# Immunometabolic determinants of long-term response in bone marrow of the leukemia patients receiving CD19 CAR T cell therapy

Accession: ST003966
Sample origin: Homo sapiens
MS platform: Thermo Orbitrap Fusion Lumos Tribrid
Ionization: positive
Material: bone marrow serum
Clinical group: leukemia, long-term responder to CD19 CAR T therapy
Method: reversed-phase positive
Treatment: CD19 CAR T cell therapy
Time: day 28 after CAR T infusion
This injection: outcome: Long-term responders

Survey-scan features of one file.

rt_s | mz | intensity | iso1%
570 | 466.4254 | 2.7e6 | -
570 | 434.3219 | 2.1e6 | 46
570 | 712.9963 | 1.5e6 | 50
570 | 574.4111 | 1.5e6 | -
570 | 449.2901 | 6.8e5 | -
571 | 551.3953 | 4.9e6 | 71
571 | 572.4367 | 4.0e6 | 32
571 | 380.2560 | 3.3e6 | 26
571 | 264.2686 | 1.5e6 | -
571 | 851.6122 | 1.4e6 | 36
571 | 542.8820 | 1.1e6 | 75
571 | 573.7318 | 7.3e5 | 86
571 | 559.0566 | 8.6e5 | 94
572 | 116.9619 | 4.9e6 | -
572 | 115.9640 | 3.8e6 | -
572 | 690.4809 | 3.5e6 | 65
572 | 611.2862 | 3.3e6 | 44
572 | 123.0804 | 2.6e6 | -
572 | 712.4944 | 2.3e6 | -
572 | 596.4525 | 9.0e5 | -
572 | 529.3819 | 5.5e6 | 73
572 | 241.1984 | 5.3e6 | -
572 | 397.3100 | 3.1e6 | 32
572 | 415.3210 | 1.3e6 | -
572 | 691.4840 | 1.2e6 | -
572 | 363.1799 | 7.3e5 | -
573 | 763.5606 | 2.2e6 | 31
573 | 520.8688 | 1.6e6 | 62
574 | 668.4685 | 3.7e6 | 74
574 | 637.9421 | 7.7e5 | -
574 | 353.2687 | 7.4e5 | -
574 | 785.5409 | 9.4e5 | 90
574 | 200.2009 | 9.3e5 | -
575 | 646.4551 | 4.7e6 | 78
575 | 528.4106 | 2.9e6 | 35
575 | 223.0638 | 9.8e5 | -
575 | 529.7058 | 9.6e5 | 99
575 | 531.8599 | 9.0e5 | 50
575 | 483.3638 | 8.7e5 | -
575 | 996.7026 | 8.1e5 | 59
